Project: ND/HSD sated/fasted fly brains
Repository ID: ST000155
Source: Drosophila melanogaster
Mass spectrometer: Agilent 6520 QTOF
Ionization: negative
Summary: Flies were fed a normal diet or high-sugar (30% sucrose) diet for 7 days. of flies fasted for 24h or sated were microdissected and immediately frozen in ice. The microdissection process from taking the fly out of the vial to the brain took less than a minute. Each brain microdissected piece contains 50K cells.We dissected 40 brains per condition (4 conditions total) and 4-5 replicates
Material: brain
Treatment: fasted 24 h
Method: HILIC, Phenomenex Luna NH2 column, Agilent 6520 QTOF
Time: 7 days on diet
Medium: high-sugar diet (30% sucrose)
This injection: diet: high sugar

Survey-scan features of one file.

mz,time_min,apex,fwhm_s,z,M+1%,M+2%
827.539,1.83,7.2e2,10,-,-,-
225.023,1.85,9.0e2,6,-,-,-
371.074,1.85,7.7e2,7,-,-,-
325.018,1.85,6.9e2,7,-,-,-
256.235,1.85,6.7e2,8,-,-,-
585.340,1.85,6.6e2,21,-,-,-
396.348,1.87,1.6e3,29,-,-,-
702.541,1.87,1.6e3,14,-,-,-
176.982,1.87,1.1e3,22,-,-,-
249.019,1.87,9.3e2,11,-,-,-
360.194,1.87,8.7e2,17,-,-,-
267.107,1.87,7.9e2,12,-,-,-
685.521,1.87,6.7e2,12,-,-,-
689.546,1.88,1.8e3,5,-,-,-
681.304,1.88,1.2e3,9,1,57,-
849.605,1.88,1.1e3,34,-,-,-
673.264,1.88,1.1e3,12,-,-,-
826.533,1.88,9.7e2,22,-,-,-
208.934,1.88,9.5e2,18,-,-,-
758.576,1.88,8.5e2,9,-,-,-
724.505,1.88,8.4e2,12,-,-,-
700.499,1.90,1.6e3,32,-,-,-
286.910,1.90,1.3e3,8,-,-,-
731.555,1.90,1.0e3,14,-,-,-
473.282,1.90,8.2e2,35,-,-,-
743.239,1.90,8.1e2,14,-,-,-
254.959,1.90,7.4e2,10,-,-,-
690.537,1.90,6.7e2,7,-,-,-
679.316,1.92,1.9e3,13,1,42,-
141.018,1.92,1.6e3,9,-,-,-
210.918,1.92,1.5e3,19,-,-,-
177.041,1.92,1.2e3,29,-,-,-
519.345,1.92,7.6e2,21,-,-,-
746.565,1.92,6.4e2,19,-,-,-
312.255,1.93,1.6e3,14,-,-,-
141.015,1.93,1.4e3,26,-,-,-
524.276,1.93,1.3e3,26,1,51,-
348.228,1.93,6.9e2,7,-,-,-
176.050,1.95,1.8e3,7,-,-,-
604.527,1.95,1.2e3,7,1,36,-
